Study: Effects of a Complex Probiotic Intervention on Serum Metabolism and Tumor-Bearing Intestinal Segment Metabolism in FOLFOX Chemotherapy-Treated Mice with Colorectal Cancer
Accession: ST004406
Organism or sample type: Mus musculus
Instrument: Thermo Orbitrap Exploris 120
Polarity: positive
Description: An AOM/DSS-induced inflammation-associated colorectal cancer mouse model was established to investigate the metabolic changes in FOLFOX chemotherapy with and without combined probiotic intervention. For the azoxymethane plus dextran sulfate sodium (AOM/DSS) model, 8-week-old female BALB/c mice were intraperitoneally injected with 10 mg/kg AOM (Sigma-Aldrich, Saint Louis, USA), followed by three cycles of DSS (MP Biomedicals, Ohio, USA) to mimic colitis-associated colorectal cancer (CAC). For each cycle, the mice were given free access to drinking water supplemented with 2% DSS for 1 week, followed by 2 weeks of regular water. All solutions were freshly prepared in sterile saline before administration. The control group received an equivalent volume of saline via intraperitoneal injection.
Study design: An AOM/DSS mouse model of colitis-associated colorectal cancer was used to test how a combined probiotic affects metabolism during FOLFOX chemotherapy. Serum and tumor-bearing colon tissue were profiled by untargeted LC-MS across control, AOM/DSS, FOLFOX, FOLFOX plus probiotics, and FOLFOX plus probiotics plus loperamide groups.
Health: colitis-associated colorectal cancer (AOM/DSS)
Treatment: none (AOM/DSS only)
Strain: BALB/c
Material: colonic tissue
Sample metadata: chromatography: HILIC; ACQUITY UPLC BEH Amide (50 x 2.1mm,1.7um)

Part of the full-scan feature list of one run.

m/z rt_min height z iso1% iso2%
516.342 1.76 5.9e5 - - -
279.079 1.76 5.1e5 - - -
90.055 1.76 4.7e5 - - -
130.159 1.76 4.0e5 - - -
608.464 1.77 2.1e6 1 40 -
548.370 1.77 1.9e6 1 30 -
83.060 1.77 1.8e6 - - -
104.107 1.77 1.7e6 - - -
199.001 1.77 1.2e6 - - -
142.035 1.77 7.7e5 - - -
514.327 1.77 6.5e5 - - -
673.528 1.77 3.9e5 - - -
98.975 1.77 2.6e5 - - -
129.102 1.77 2.4e5 - - -
376.222 1.77 2.4e5 - - -
126.022 1.77 1.7e5 - - -
528.307 1.78 2.3e6 1 29 -
1023.676 1.78 1.2e6 - - -
560.310 1.78 8.5e5 - - -
200.996 1.78 5.2e5 - - -
342.263 1.78 3.6e5 - - -
512.309 1.78 3.5e5 - - -
871.567 1.78 2.6e5 - - -
101.107 1.78 1.4e5 - - -
530.324 1.80 1.9e6 1 36 -
606.449 1.80 1.9e6 1 35 -
931.650 1.80 1.5e6 - - -
1001.690 1.80 1.3e6 - - -
538.396 1.80 1.2e6 - - -
831.693 1.80 1.1e6 1 56 -
104.992 1.80 5.6e5 - - -
594.451 1.80 4.7e5 - - -
1168.891 1.80 3.4e5 - - -
199.107 1.80 1.7e5 - - -
125.107 1.80 1.6e5 - - -
999.676 1.81 2.0e6 - - -
604.432 1.81 8.2e5 - - -
829.676 1.81 6.2e5 1 77 -
558.322 1.81 5.7e5 - - -
592.434 1.81 5.2e5 - - -
476.313 1.81 5.1e5 - - -
120.087 1.81 3.9e5 - - -
1166.879 1.81 3.8e5 - - -
707.436 1.81 3.7e5 - - -
548.275 1.81 3.3e5 - - -
130.065 1.81 1.9e5 - - -
887.563 1.82 2.0e6 1 44 -
983.643 1.82 1.6e6 1 53 -
301.284 1.82 1.5e6 - - -
600.401 1.82 1.4e6 1 40 -
909.545 1.82 1.3e6 1 52 -
925.517 1.82 1.1e6 1 45 -
558.294 1.82 9.3e5 - - -
508.339 1.82 8.7e5 - - -
985.655 1.82 8.5e5 - - -
228.098 1.82 8.2e5 - - -
100.511 1.82 6.9e5 - - -
932.618 1.82 6.8e5 - - -
981.621 1.82 5.8e5 1 61 -
625.518 1.82 5.1e5 - - -
876.553 1.83 2.2e6 1 53 -
594.485 1.83 1.8e6 1 32 -
816.697 1.83 1.4e6 - - -
959.640 1.83 1.2e6 - - -
800.671 1.83 6.7e5 - - -
975.676 1.83 5.4e5 - - -
538.281 1.83 5.4e5 - - -
500.254 1.83 5.4e5 - - -
474.295 1.83 4.5e5 - - -
184.078 1.83 2.6e5 - - -
84.405 1.83 1.8e5 - - -
570.354 1.84 2.0e6 - - -
933.628 1.84 1.9e6 1 49 -
953.589 1.84 1.9e6 1 55 -
576.401 1.84 1.5e6 1 35 16
957.629 1.84 1.2e6 - - -
516.298 1.84 1.2e6 1 43 -
504.308 1.84 1.1e6 - - -
534.296 1.84 8.5e5 - - -
747.603 1.84 8.2e5 - - -
745.586 1.84 7.8e5 - - -
484.279 1.84 7.1e5 - - -
498.288 1.84 7.1e5 - - -
917.639 1.84 6.8e5 - - -
734.614 1.84 6.5e5 - - -
773.653 1.84 4.2e5 - - -
554.254 1.84 4.2e5 - - -
90.297 1.84 3.5e5 - - -
78.399 1.84 2.3e5 - - -
574.386 1.85 9.9e5 - - -
801.682 1.85 8.2e5 - - -
492.307 1.85 8.0e5 - - -
761.642 1.85 7.3e5 - - -
859.530 1.85 6.6e5 1 57 -
1140.864 1.85 6.5e5 - - -
599.502 1.85 5.0e5 - - -
498.236 1.85 3.2e5 - - -
790.625 1.85 2.0e5 - - -
179.118 1.85 1.7e5 - - -
717.553 1.86 2.3e6 - - -
578.454 1.86 1.7e6 - - -
492.367 1.86 6.2e5 - - -
79.953 1.86 5.4e5 - - -
316.248 1.86 3.5e5 - - -
811.606 1.86 3.3e5 - - -
881.514 1.86 2.5e5 - - -
490.269 1.86 2.4e5 - - -
987.677 1.87 8.2e5 1 40 -
784.511 1.87 7.5e5 - - -
808.511 1.87 5.4e5 - - -
586.421 1.87 5.3e5 - - -
490.292 1.87 3.8e5 - - -
601.518 1.87 3.5e5 - - -
500.276 1.87 2.6e5 - - -
92.950 1.87 1.7e5 - - -
470.383 1.88 2.3e6 1 34 -
536.370 1.88 2.3e6 1 26 -
582.424 1.88 2.2e6 1 49 -
840.574 1.88 1.9e6 1 41 17
464.335 1.88 1.2e6 1 28 -
602.349 1.88 8.5e5 - - -
726.561 1.88 8.2e5 - - -
834.525 1.88 8.1e5 1 71 -
131.094 1.88 5.8e5 - - -
603.534 1.88 5.5e5 - - -
885.545 1.88 4.8e5 - - -
552.437 1.88 4.6e5 - - -
874.497 1.88 3.7e5 - - -
850.497 1.88 3.4e5 - - -
863.562 1.88 3.4e5 - - -
89.115 1.88 3.0e5 - - -
90.283 1.88 2.5e5 - - -
852.558 1.89 1.9e6 - - -
854.574 1.89 1.4e6 - - -
466.351 1.89 6.8e5 1 34 -
810.527 1.89 5.8e5 1 45 -
858.524 1.89 5.1e5 - - -
786.526 1.89 2.9e5 - - -
285.098 1.89 1.7e5 - - -
468.368 1.91 1.7e6 1 39 -
127.097 1.91 9.5e5 - - -
558.391 1.91 6.0e5 - - -
267.079 1.91 5.4e5 - - -
314.232 1.91 2.5e5 - - -
706.378 1.92 2.2e6 1 35 -
353.232 1.92 1.9e6 1 20 -
1019.701 1.92 1.6e6 1 63 -
314.145 1.92 1.4e6 - - -
933.628 1.92 1.3e6 - - -
327.141 1.92 1.1e6 - - -
505.204 1.92 1.0e6 - - -
574.316 1.92 1.0e6 - - -
332.096 1.92 1.0e6 - - -
542.321 1.92 9.9e5 - - -
732.395 1.92 7.3e5 - - -
342.177 1.92 6.1e5 - - -
762.527 1.92 5.5e5 - - -
138.052 1.92 2.4e5 - - -
766.534 1.92 1.6e5 - - -
302.207 1.93 1.7e6 - - -
138.043 1.93 1.2e6 - - -
786.402 1.93 9.8e5 - - -
312.217 1.93 9.0e5 - - -
124.086 1.93 7.5e5 - - -
506.323 1.93 3.8e5 - - -
119.035 1.93 2.7e5 - - -
746.568 1.93 2.0e5 - - -
540.448 1.93 1.9e5 - - -
566.427 1.94 1.3e6 - - -
295.165 1.94 5.7e5 - - -
945.667 1.94 5.4e5 - - -
526.431 1.94 3.2e5 - - -
748.388 1.95 1.6e6 - - -
586.354 1.95 1.2e6 - - -
563.246 1.95 2.6e5 - - -
544.316 1.96 1.9e6 - - -
485.234 1.96 9.2e5 - - -
170.117 1.96 8.4e5 - - -
188.128 1.96 7.9e5 - - -
516.340 1.96 7.4e5 - - -
285.083 1.96 5.5e5 - - -
377.146 1.96 4.3e5 - - -
135.003 1.96 3.0e5 - - -
478.292 1.97 1.8e6 - - -
560.337 1.97 1.7e6 1 35 -
171.149 1.97 8.2e5 - - -
492.345 1.97 7.6e5 - - -
120.591 1.97 6.4e5 - - -
512.372 1.97 5.7e5 - - -
787.605 1.97 3.7e5 - - -
310.045 1.97 2.5e5 - - -
628.382 1.97 2.4e5 - - -
910.548 1.97 1.6e5 - - -
476.274 1.98 1.6e6 - - -
734.410 1.98 1.6e6 1 39 -
540.413 1.98 1.2e6 - - -
492.250 1.98 8.1e5 - - -
769.558 1.98 3.7e5 - - -
732.554 1.98 1.5e5 - - -
490.328 1.99 2.3e6 1 25 -
